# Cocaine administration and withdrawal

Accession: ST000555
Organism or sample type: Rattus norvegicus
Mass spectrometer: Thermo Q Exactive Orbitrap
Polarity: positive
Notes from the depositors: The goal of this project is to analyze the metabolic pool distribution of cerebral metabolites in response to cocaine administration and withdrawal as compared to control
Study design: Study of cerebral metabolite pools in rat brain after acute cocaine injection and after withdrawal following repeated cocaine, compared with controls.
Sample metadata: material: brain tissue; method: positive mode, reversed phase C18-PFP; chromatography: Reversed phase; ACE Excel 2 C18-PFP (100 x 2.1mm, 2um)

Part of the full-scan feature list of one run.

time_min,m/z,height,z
3.51,896.5,3.5e4,-
3.51,882.7,3.4e4,-
3.51,810.5,3.4e4,-
3.51,599.9,3.3e4,-
3.51,435.8,3.2e4,-
3.51,609.5,3.2e4,-
3.51,948.9,3.2e4,-
3.51,750.6,3.0e4,1
3.52,179.3,1.1e5,-
3.52,936.4,5.9e4,-
3.52,297.1,4.9e4,-
3.52,785.4,4.6e4,1
3.52,901.5,3.9e4,-
3.52,601.8,3.8e4,-
3.52,215.1,3.2e4,-
3.53,319.3,4.1e4,-
3.53,690.9,3.8e4,-
3.53,330.1,3.4e4,-
3.53,718.5,3.2e4,-
3.53,588.5,4.3e4,1
3.53,117.2,4.1e4,-
3.53,350.0,3.2e4,-
3.54,719.0,8.0e4,1
3.54,214.0,6.6e4,-
3.54,260.1,6.4e4,-
3.54,829.2,4.4e4,-
3.54,141.2,4.1e4,-
3.54,711.2,4.2e4,-
3.55,95.9,1.3e5,-
3.55,696.4,9.1e4,1
3.55,218.1,7.6e4,-
3.55,348.8,7.5e4,-
3.55,340.3,4.0e4,-
3.55,366.3,3.6e4,1
3.56,970.7,4.2e4,1
3.57,962.5,5.5e4,-
3.57,329.4,5.0e4,-
3.57,416.3,4.6e4,-
3.57,916.2,3.9e4,-
3.57,389.3,1.4e5,-
3.57,390.3,9.3e4,-
3.57,391.2,4.8e4,-
3.57,399.3,4.0e4,-
3.57,261.2,3.9e4,-
3.57,876.7,3.4e4,-
3.57,814.6,3.3e4,-
3.58,224.1,5.0e4,-
3.58,713.9,4.5e4,-
3.59,208.2,5.2e4,-
3.59,372.3,4.1e4,-
3.59,668.6,3.0e4,-
3.60,344.2,3.8e4,-
3.61,343.2,6.3e4,-
3.61,306.2,5.2e4,1
3.62,370.6,7.7e4,-
3.62,693.4,7.7e4,-
3.62,740.4,6.2e4,-
3.62,841.5,4.1e4,-
3.62,304.2,3.8e4,-
3.62,889.4,3.7e4,1
3.62,362.3,3.6e4,-
3.62,853.2,9.3e4,1
3.62,371.0,8.8e4,-
3.62,884.8,8.0e4,1
3.62,693.8,8.0e4,-
3.62,688.8,6.6e4,1
3.62,869.2,6.0e4,-
3.62,438.3,5.8e4,1
3.62,830.5,4.7e4,-
3.62,381.7,4.3e4,-
3.62,831.1,4.1e4,-
3.62,721.1,3.8e4,1
3.62,838.2,3.7e4,-
3.62,369.3,3.5e4,-
3.63,852.9,8.3e4,1
3.63,688.5,7.8e4,1
3.63,833.4,7.0e4,-
3.63,865.8,5.1e4,1
3.63,920.4,4.6e4,-
3.63,905.5,4.5e4,-
3.63,954.9,3.8e4,-
3.63,839.1,3.5e4,-
3.63,842.1,3.1e4,-
3.63,915.6,3.0e4,-
3.64,913.9,1.1e5,-
3.64,861.0,9.8e4,-
3.64,921.0,7.6e4,1
3.64,377.3,6.9e4,-
3.64,746.3,5.3e4,-
3.64,864.8,4.8e4,-
3.64,897.0,4.6e4,-
3.64,824.3,4.5e4,1
3.64,839.6,4.3e4,-
3.64,893.8,4.1e4,1
3.64,923.6,4.0e4,-
3.64,898.4,3.9e4,1
3.64,927.8,3.4e4,1
3.64,934.6,3.1e4,-
3.64,908.1,3.0e4,-
3.64,813.0,1.2e5,-
3.64,717.9,8.9e4,-
3.64,906.1,7.2e4,1
3.64,745.6,6.8e4,1
3.64,873.6,4.0e4,1
3.64,904.5,3.8e4,-
3.64,903.2,3.4e4,-
3.64,973.5,3.1e4,-
3.64,844.0,3.0e4,-
3.66,911.4,3.5e4,-
3.66,518.4,4.7e4,1
3.66,273.2,3.5e4,-
3.67,394.3,6.2e4,-
3.67,235.2,4.1e4,-
3.67,730.4,3.8e4,-
3.67,362.2,3.5e4,-
3.68,730.8,5.8e4,-
3.68,460.4,5.7e4,-
3.68,784.4,4.9e4,1
3.68,212.2,4.9e4,-
3.68,384.4,4.6e4,-
3.68,345.2,3.9e4,-
3.68,938.8,3.9e4,-
3.68,346.3,3.1e4,-
3.68,797.7,3.1e4,-
3.68,618.1,3.1e4,-
3.68,287.2,3.0e4,-
3.69,90.2,1.3e5,-
3.69,352.3,1.1e5,1
3.69,393.0,9.8e4,-
3.69,127.2,5.0e4,-
3.69,404.1,4.4e4,-
3.69,121.2,3.5e4,-
3.69,731.2,3.4e4,-
3.69,738.9,3.2e4,-
3.69,817.6,3.1e4,1
3.69,443.4,3.4e4,-
3.69,849.9,3.4e4,1
3.69,952.6,3.1e4,-
3.71,836.5,1.4e5,1
3.71,382.1,4.1e4,-
3.71,540.2,4.1e4,-
3.71,917.4,3.9e4,-
3.71,721.7,3.5e4,-
3.71,669.3,6.3e4,-
3.71,837.0,5.4e4,-
3.72,902.4,7.2e4,-
3.72,913.2,3.9e4,1
3.72,416.3,3.8e4,-
3.73,787.8,4.5e4,-
3.73,319.2,3.8e4,-
3.73,168.1,1.4e5,-
3.73,828.6,8.8e4,1
3.73,406.5,8.8e4,-
3.73,490.0,8.1e4,-
3.73,414.7,7.6e4,-
3.73,312.8,6.8e4,-
3.73,321.2,4.9e4,-
3.73,786.9,4.8e4,-
3.73,933.8,4.6e4,-
3.73,805.7,3.8e4,1
3.73,482.3,3.8e4,-
3.73,429.1,3.8e4,-
3.73,410.1,3.6e4,-
3.73,411.2,3.1e4,-
3.73,242.2,3.0e4,-
3.74,183.0,1.4e5,-
3.74,359.2,1.0e5,-
3.74,415.8,1.0e5,-
3.74,828.3,8.6e4,1
3.74,407.1,7.7e4,-
3.74,363.2,7.0e4,1
3.74,998.6,6.2e4,-
3.74,290.0,6.2e4,-
3.74,475.2,5.3e4,-
3.74,408.1,5.2e4,-
3.74,562.3,4.9e4,-
3.74,409.0,4.8e4,-
3.74,476.3,4.5e4,-
3.74,320.3,4.4e4,-
3.74,318.1,4.4e4,-
3.74,563.1,4.2e4,1
3.74,190.1,3.9e4,-
3.74,373.2,3.9e4,-
3.74,533.1,3.9e4,-
3.74,312.2,3.8e4,-
3.74,860.2,3.8e4,-
3.74,863.9,3.7e4,-
3.74,401.9,3.6e4,-
3.74,398.3,3.3e4,-
3.74,872.9,3.0e4,-
3.74,322.1,3.0e4,-
3.74,465.3,3.0e4,-
3.74,414.1,3.0e4,-
3.74,392.5,3.0e4,-
3.75,361.2,9.3e4,-
3.75,379.1,7.3e4,1
3.75,345.3,4.6e4,-
3.75,362.2,4.2e4,-
3.75,864.5,3.9e4,-
3.75,891.0,3.1e4,-
3.76,377.1,1.4e5,-
3.76,376.1,1.0e5,-
3.76,360.3,7.9e4,-
3.76,868.8,6.4e4,1
3.76,865.3,4.6e4,1
3.76,331.2,3.5e4,-
3.76,726.3,3.2e4,-
3.76,717.6,3.6e4,-
3.76,460.1,3.0e4,-
3.77,276.2,6.5e4,-
3.77,880.8,5.2e4,-
3.77,912.4,4.1e4,-
3.77,775.5,3.9e4,-
3.77,438.1,3.8e4,1
3.77,832.5,3.1e4,-
3.78,676.0,1.0e5,1
3.78,772.5,9.1e4,1
3.78,900.5,6.4e4,-
3.78,969.0,5.5e4,-
3.78,831.9,4.8e4,-
3.78,375.2,4.7e4,-
3.78,874.5,4.7e4,-
3.78,884.9,3.5e4,1
3.78,926.0,3.4e4,-
3.78,504.3,3.6e4,-
3.79,436.9,1.0e5,-
3.79,584.4,6.5e4,-
3.79,710.4,5.8e4,-
3.79,144.3,3.5e4,-
3.79,749.6,3.4e4,-
3.79,859.2,3.3e4,-
3.80,852.4,9.3e4,1
3.80,162.0,5.8e4,-
3.80,194.2,5.4e4,-
3.80,275.3,3.7e4,-
3.80,873.6,3.0e4,-
3.80,153.2,7.0e4,-
3.81,935.5,7.1e4,1
3.81,852.9,5.0e4,-
3.81,938.3,4.0e4,-
3.81,883.1,3.7e4,-
3.82,879.6,1.1e5,1
3.82,314.5,4.9e4,-
3.82,923.8,3.6e4,-
3.82,871.6,3.4e4,-
3.82,999.6,3.3e4,-
3.82,896.7,8.1e4,1
3.82,902.3,6.6e4,1
3.82,606.4,5.3e4,1
3.82,886.9,4.3e4,1
3.82,230.2,3.9e4,-
3.82,908.8,3.7e4,-
3.82,801.4,3.3e4,-
3.83,891.4,7.2e4,-
3.83,340.3,4.7e4,-
3.83,193.2,4.6e4,-
3.83,912.1,3.6e4,1
3.83,272.1,3.1e4,-
3.83,756.3,3.0e4,-
3.84,744.0,1.2e5,1
3.84,460.3,5.4e4,-
3.84,891.0,5.3e4,1
3.84,959.1,4.8e4,-
3.84,970.1,4.3e4,-
3.84,935.0,3.6e4,1
3.84,458.8,1.2e5,-
3.84,744.5,1.1e5,-
3.84,228.0,9.4e4,-
3.84,315.0,6.5e4,-
3.84,211.1,5.2e4,-
3.84,929.3,4.2e4,-
3.84,450.2,3.9e4,-
3.84,875.6,3.4e4,-
3.84,829.2,3.2e4,-
3.85,970.6,4.2e4,-
3.85,351.2,3.8e4,-
3.85,943.2,3.7e4,-
3.85,945.6,3.6e4,1
3.85,316.2,3.3e4,-
3.85,964.7,3.2e4,-
3.86,779.8,1.0e5,-
3.86,317.2,5.8e4,-
3.87,333.1,7.9e4,-
3.87,857.7,6.9e4,1
3.87,714.8,6.4e4,-
3.87,628.3,6.0e4,-
3.87,952.5,6.0e4,-
3.87,953.2,4.6e4,-
3.87,157.2,3.8e4,-
3.87,189.1,7.2e4,-
3.87,779.6,5.1e4,-
3.87,374.3,4.3e4,-
3.87,548.3,3.2e4,-
3.88,482.2,4.9e4,-
3.88,629.1,4.5e4,-
3.89,480.8,9.7e4,-
3.89,472.3,5.8e4,-
3.89,414.2,3.3e4,-
3.89,625.0,1.4e5,-
3.89,602.0,1.4e5,-
3.89,303.2,1.3e5,1
3.89,490.0,1.2e5,-
3.89,352.2,1.2e5,1
3.89,324.2,1.0e5,-
3.89,626.1,9.8e4,-
3.89,334.2,9.4e4,-
3.89,627.1,8.2e4,-
3.89,402.1,6.5e4,-
3.89,624.1,6.1e4,-
3.89,401.1,6.0e4,-
3.89,325.3,5.9e4,-
3.89,634.5,5.6e4,1
3.89,620.0,5.2e4,-
3.89,403.2,4.5e4,-
3.89,412.2,4.5e4,-
3.89,386.2,4.1e4,-
3.89,404.1,4.0e4,-
3.89,411.2,4.0e4,-
3.89,931.3,3.8e4,-
3.89,925.1,3.6e4,-
3.89,621.7,3.5e4,-
3.89,966.7,3.4e4,-
3.89,657.0,3.4e4,1
3.90,850.7,1.0e5,1
3.90,850.0,7.5e4,-
3.90,650.5,4.7e4,-
3.90,410.2,4.5e4,-
3.90,391.1,4.1e4,-
3.90,134.2,3.5e4,-
3.90,496.9,3.2e4,-
3.91,222.1,6.2e4,-
3.91,190.1,5.7e4,-
3.91,725.0,5.3e4,1
3.91,335.2,5.2e4,-
3.91,976.7,3.4e4,-
3.91,570.3,3.1e4,-
3.91,408.0,5.7e4,1
3.92,173.1,1.0e5,-
3.92,504.4,5.0e4,-
3.92,996.1,3.2e4,-
3.93,455.4,1.0e5,-
3.93,179.3,4.4e4,-
3.93,494.4,4.3e4,-
3.93,454.3,3.6e4,-
3.93,505.1,3.1e4,-
3.93,512.0,1.0e5,1
3.93,502.9,9.0e4,1
3.93,148.1,4.6e4,-
3.93,819.0,4.5e4,1
3.94,306.2,1.1e5,1
3.94,284.0,5.6e4,-
3.94,838.8,4.1e4,-
3.94,672.4,3.9e4,-
3.94,978.0,3.4e4,-
3.95,972.6,5.9e4,-
3.95,274.1,4.5e4,-
3.95,977.6,3.6e4,-
3.95,895.8,3.1e4,-
3.95,975.8,5.5e4,-
3.95,970.1,5.3e4,-
3.95,191.2,4.8e4,-
3.95,963.8,4.5e4,-
3.95,849.4,4.1e4,-
3.95,991.4,3.9e4,1
3.95,974.8,3.7e4,-
3.95,894.7,3.3e4,-
3.95,985.1,3.2e4,-
3.95,920.5,3.1e4,-
3.95,207.3,3.0e4,-
3.96,212.1,1.4e5,-
3.96,95.7,1.1e5,-
3.96,294.1,9.2e4,-
3.96,147.1,9.0e4,-
3.96,93.1,8.6e4,-
3.96,903.9,7.3e4,1
3.96,146.3,7.2e4,-
3.96,159.2,6.3e4,-
3.96,526.3,5.5e4,-
3.96,975.2,4.0e4,-
3.96,749.8,4.0e4,-
3.96,276.0,3.7e4,-
3.96,971.8,3.5e4,-
3.96,934.1,3.4e4,-
3.96,843.4,3.4e4,-
3.97,912.6,1.2e5,1
3.97,524.8,5.8e4,-
3.97,642.2,4.8e4,-
3.97,904.3,4.7e4,-
3.97,855.6,4.5e4,-
3.97,844.6,3.5e4,-
3.97,750.4,3.1e4,-
3.97,96.1,9.7e4,-
3.97,317.2,4.2e4,-
3.97,318.2,4.0e4,-
3.97,289.1,3.9e4,-
3.97,876.5,3.7e4,-
3.97,516.4,3.3e4,-
3.97,642.8,3.1e4,-
3.98,164.1,6.1e4,-
3.98,858.8,3.7e4,-
